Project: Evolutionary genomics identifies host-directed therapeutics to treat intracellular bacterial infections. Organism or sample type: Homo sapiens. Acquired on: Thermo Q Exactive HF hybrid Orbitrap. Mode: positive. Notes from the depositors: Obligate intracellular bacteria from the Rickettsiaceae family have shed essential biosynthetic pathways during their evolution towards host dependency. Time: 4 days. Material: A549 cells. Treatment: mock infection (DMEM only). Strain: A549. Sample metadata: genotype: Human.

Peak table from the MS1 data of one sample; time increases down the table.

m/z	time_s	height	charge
362.165	539	2.5e5	-
173.021	540	2.6e6	1
133.061	540	1.4e6	-
98.984	540	1.3e6	-
577.350	540	4.5e5	2
251.123	540	3.7e5	-
542.066	540	2.9e5	-
488.235	540	2.6e5	1
392.034	540	2.3e5	-
74.096	540	1.7e6	-
370.052	540	1.3e6	1
389.178	540	4.3e5	-
695.133	540	3.8e5	1
76.039	540	2.5e5	-
118.086	541	1.8e6	-
106.086	541	1.5e6	1
177.087	541	1.5e6	1
136.062	541	1.0e6	1
102.128	541	6.8e5	-
405.198	541	6.7e5	1
124.087	541	5.0e5	-
712.048	541	4.6e5	3
634.607	541	3.8e5	-
775.394	541	3.1e5	1
529.345	541	2.6e5	-
100.076	541	1.8e6	-
634.357	541	3.2e5	2
677.136	541	2.7e5	-
622.836	541	2.5e5	2
248.124	542	3.4e5	-
655.154	542	1.2e6	1
90.055	542	8.3e5	-
333.176	542	7.4e5	1
76.022	542	4.6e5	-
218.113	542	4.4e5	-
357.250	542	3.6e5	-
245.059	542	3.4e5	-
457.193	542	3.1e5	-
103.123	542	2.8e5	-
634.106	542	2.7e5	-
845.808	542	2.6e5	-
70.065	542	2.3e5	-
233.059	543	1.3e6	1
290.080	543	4.7e5	-
77.272	543	4.3e5	-
291.064	543	4.0e5	-
732.747	543	4.0e5	3
142.032	543	3.7e5	-
309.616	543	3.4e5	-
77.274	543	3.3e5	-
816.441	543	3.1e5	-
306.577	543	3.0e5	-
222.116	543	2.4e5	-
219.097	543	1.5e6	1
637.157	543	9.0e5	1
84.045	543	4.5e5	-
487.785	543	3.9e5	2
100.112	543	2.4e5	-
162.022	543	6.7e5	-
830.993	543	6.3e5	2
868.410	543	2.9e5	3
741.658	544	2.3e6	2
359.240	544	4.9e5	-
831.995	544	2.8e5	-
414.271	544	2.5e5	-
251.069	544	2.3e6	1
426.738	544	1.2e6	2
635.361	544	5.7e5	2
361.171	544	5.1e5	-
259.086	544	4.5e5	-
799.448	544	4.5e5	2
322.187	544	4.4e5	-
538.182	544	3.7e5	-
359.265	544	3.5e5	-
293.166	544	2.6e5	-
447.172	545	8.8e5	1
816.608	545	4.8e5	-
196.060	545	2.3e5	-
100.076	545	1.8e6	-
168.989	545	1.5e6	-
355.755	545	4.9e5	-
632.126	545	4.1e5	-
214.101	545	3.8e5	-
234.097	545	2.9e5	-
608.256	545	2.9e5	-
525.277	545	2.3e5	3
249.108	546	1.4e6	-
628.824	546	9.2e5	-
198.089	546	7.3e5	-
493.025	546	6.6e5	-
347.025	546	5.4e5	-
342.070	546	1.2e6	-
97.028	546	9.0e5	-
491.157	546	8.2e5	-
93.074	547	2.0e6	-
531.136	547	1.5e6	-
352.055	547	1.3e6	-
80.974	547	4.0e5	-
156.042	547	2.6e6	-
503.273	547	1.6e6	2
414.092	547	1.4e6	-
194.048	547	1.2e6	-
271.074	547	9.3e5	-
215.088	547	6.4e5	-
423.019	547	5.0e5	-
231.026	547	9.3e5	-
309.128	547	8.6e5	-
104.107	547	7.2e5	-
150.979	547	5.2e5	-
71.073	547	3.4e5	-
279.168	548	2.0e6	2
304.032	548	1.3e6	-
183.373	548	8.3e5	-
184.777	548	8.3e5	-
248.053	548	3.3e5	-
77.039	548	3.2e5	-
140.011	549	1.6e6	-
205.082	549	1.4e6	-
116.011	549	1.3e6	-
294.181	549	1.2e6	-
177.087	549	9.4e5	-
557.340	549	4.9e5	-
196.961	549	2.4e6	-
392.914	549	7.8e5	-
133.061	549	7.0e5	-
409.941	549	6.9e5	-
313.684	549	6.8e5	-
345.224	549	5.7e5	-
294.938	549	5.5e5	-
311.964	549	3.8e5	-
235.092	549	3.4e5	-
213.987	549	3.2e5	-
184.024	549	6.9e5	-
184.055	549	6.1e5	-
691.878	549	5.4e5	2
507.918	549	4.3e5	-
449.224	549	2.7e5	-
88.039	550	2.1e6	-
116.034	550	1.1e6	-
692.130	550	5.8e5	-
252.107	550	4.9e5	-
691.628	550	3.7e5	-
204.147	550	3.0e5	-
406.232	550	7.4e5	2
288.228	550	6.5e5	-
199.131	550	6.4e5	-
74.024	550	5.7e5	-
90.091	550	4.9e5	-
204.098	550	2.8e5	-
417.245	550	2.3e5	-
454.182	551	4.1e5	-
331.234	551	3.5e5	-
187.071	551	3.0e5	-
186.123	551	5.5e5	-
375.223	551	5.2e5	1
645.392	551	2.9e5	-
317.218	551	2.9e5	-
347.229	552	4.2e5	-
706.707	552	2.8e5	-
77.039	552	2.3e5	-
207.097	552	1.7e6	1
323.200	552	8.9e5	2
214.647	552	3.3e5	-
227.655	552	2.3e5	-
306.159	552	3.3e5	-
233.655	552	2.5e5	-
474.292	553	5.7e5	1
248.124	553	3.5e5	-
184.121	553	3.2e5	-
374.239	553	2.9e5	-
163.071	553	1.3e6	-
349.054	553	1.2e6	-
277.103	553	8.5e5	1
137.046	553	2.6e5	-
214.099	554	6.1e5	-
77.039	554	3.0e5	-
834.417	554	2.3e5	3
158.621	554	2.3e5	-
100.076	554	1.6e6	-
93.074	554	1.3e6	-
204.098	554	5.3e5	-
263.052	554	3.1e5	-
328.695	555	1.5e6	2
191.066	555	1.1e6	1
472.279	555	1.0e6	-
343.203	555	8.6e5	2
319.140	555	5.7e5	1
629.036	555	4.1e5	3
658.869	555	2.6e5	2
835.086	555	2.5e5	-
472.781	555	2.5e5	-
472.029	555	1.1e6	2
211.038	555	8.0e5	-
276.119	555	6.4e5	1
144.982	555	5.2e5	-
190.082	555	4.4e5	-
189.135	555	3.4e5	-
255.145	556	1.3e6	1
74.096	556	1.3e6	-
175.144	556	7.5e5	-
250.153	556	3.6e5	-
278.153	556	3.1e5	-
351.200	556	3.1e5	2
172.120	556	5.2e5	2
214.080	556	5.2e5	-
331.208	556	4.0e5	-
214.074	556	2.2e5	-
338.182	557	1.7e6	1
343.234	557	7.4e5	-
569.329	557	6.7e5	1
112.112	557	4.6e5	-
450.263	557	3.7e5	2
553.281	557	3.2e5	2
235.092	557	1.4e6	1
130.086	557	5.8e5	-
84.081	557	2.6e5	-
198.176	557	2.6e5	-
227.642	557	2.2e5	-
100.076	558	1.8e6	-
74.096	558	1.3e6	-
97.028	558	8.5e5	1
185.116	558	7.5e5	2
123.594	558	2.8e5	-
324.701	558	7.2e5	2
307.708	558	4.1e5	-
213.016	558	3.0e5	-
227.114	558	2.9e5	-
535.608	558	2.8e5	-
253.129	558	2.7e5	-
248.053	558	2.6e5	-
262.103	559	6.7e5	1
196.180	559	2.3e5	-
234.108	559	7.6e5	-
163.071	559	6.7e5	-
204.098	559	6.4e5	-
288.176	559	3.6e5	-
772.802	559	2.6e5	-
772.676	559	2.4e5	-
676.050	559	2.4e5	-
784.923	559	2.3e5	2
534.940	560	5.9e5	3
157.135	560	5.7e5	-
760.805	560	4.0e5	-
760.681	560	3.8e5	-
407.766	560	2.4e5	2
760.304	560	2.4e5	-
760.555	560	5.6e5	-
303.202	560	3.5e5	-
106.050	560	3.0e5	-
675.938	560	2.6e5	3
356.193	560	2.6e5	-
773.053	560	2.3e5	-
238.092	561	1.0e6	-
310.176	561	6.6e5	1
676.682	561	3.1e5	3
347.229	561	2.5e5	-
245.077	561	2.4e5	-
331.036	561	1.5e6	-
233.059	561	1.5e6	1
263.087	561	1.3e6	1
467.764	561	5.9e5	2
688.888	561	5.1e5	2
760.430	561	4.8e5	2
275.135	561	4.6e5	-
292.102	561	4.2e5	-
389.214	561	4.2e5	-
301.152	561	4.1e5	-
676.384	561	3.9e5	-
215.048	561	3.6e5	-
681.007	561	2.4e5	3
74.096	562	1.4e6	-
213.639	562	6.3e5	2
255.064	562	5.7e5	-
207.639	562	4.0e5	2
676.162	562	3.7e5	-
219.639	562	3.1e5	-
863.738	562	2.4e5	3
77.039	562	3.3e5	-
309.129	563	1.4e6	1
161.128	563	1.0e6	1
114.066	563	8.2e5	-
221.077	563	7.7e5	-
447.242	563	7.3e5	2
546.203	563	5.4e5	1
606.371	563	5.2e5	2
138.055	563	5.1e5	-
435.208	563	4.7e5	-
276.119	563	4.5e5	-
311.116	563	4.1e5	-
543.260	563	3.5e5	3
743.433	563	3.3e5	3
172.108	563	2.9e5	-
635.843	563	2.8e5	2
286.661	563	2.6e5	-
171.113	563	2.4e5	-
356.165	563	2.4e5	2
563.229	563	2.3e5	-
146.980	563	2.3e5	-
72.081	563	2.0e6	-
205.082	563	1.9e6	1
227.114	563	9.3e5	1
189.134	563	5.8e5	-
209.139	563	4.9e5	2
184.060	563	3.5e5	-
844.786	563	2.8e5	3
110.071	564	1.3e6	-
387.698	564	5.6e5	1
214.101	564	5.6e5	-
217.082	564	4.1e5	-
137.091	564	3.8e5	-
214.105	564	2.7e5	-
405.714	564	2.4e5	-
235.092	564	1.4e6	1
260.172	564	6.1e5	-
175.119	564	3.9e5	-
578.266	564	3.5e5	-
322.710	564	2.5e5	-
361.208	565	3.0e5	-
306.129	565	2.5e6	1
93.074	565	2.1e6	-
715.927	565	5.4e5	2
460.613	565	4.4e5	3
718.593	565	3.8e5	-
144.065	565	3.0e5	-
388.199	565	2.9e5	-
95.060	565	2.9e5	-
128.071	565	2.6e5	-
118.086	565	2.1e6	-
184.065	565	9.6e5	-
690.416	565	7.1e5	2
234.108	565	7.0e5	-
157.074	565	6.8e5	-
178.059	565	5.7e5	-
307.507	565	4.2e5	3
725.364	565	3.0e5	-
725.615	565	2.5e5	-
318.129	565	2.4e5	-
718.793	565	2.4e5	-
602.825	566	1.3e6	2
821.420	566	2.8e5	2
484.743	566	2.8e5	-
405.227	566	2.3e5	-
752.018	566	2.5e6	3
757.694	566	1.7e6	3
170.092	566	1.7e6	1
774.183	566	7.6e5	-
619.347	566	6.5e5	-
619.146	566	4.5e5	-
302.063	566	4.3e5	-
190.082	566	4.1e5	-
473.201	566	2.8e5	-
349.701	566	2.6e5	2
759.345	566	2.4e5	3
491.764	566	2.4e5	2
261.119	567	6.5e5	-
619.548	567	5.4e5	-
77.039	567	4.2e5	-
773.681	567	3.9e5	1
359.156	567	3.1e5	-
773.932	567	6.7e5	2
619.748	567	4.5e5	-
551.326	568	6.7e5	2
120.065	568	6.3e5	-
546.203	568	5.0e5	-
566.353	568	2.5e6	2
93.074	568	1.9e6	-
343.209	568	3.5e5	-
370.172	568	2.4e5	-
485.753	568	2.3e5	-
74.096	568	1.4e6	1
221.149	568	8.1e5	-
304.187	568	5.2e5	-
585.269	568	4.5e5	2
333.213	568	3.2e5	-
462.756	568	2.8e5	2
648.789	568	2.5e5	2
410.233	569	1.2e6	2
263.087	569	9.6e5	-
648.830	569	5.8e5	2
216.095	569	4.4e5	-
529.291	569	2.9e5	2
302.121	569	2.4e5	-
358.185	569	1.6e6	1
260.172	569	1.4e6	1
176.116	569	1.1e6	-
365.229	569	9.1e5	1
183.160	569	6.6e5	-
180.150	569	4.4e5	-
265.158	569	4.3e5	-
158.092	569	4.2e5	-
165.100	569	3.6e5	-
290.182	569	3.6e5	-
295.078	569	3.1e5	-
255.637	569	2.6e5	-
356.275	569	2.3e5	-
130.097	570	4.3e5	-
152.108	570	3.1e5	-
334.124	570	2.9e5	-
123.114	570	2.3e5	-
243.158	570	1.1e6	2
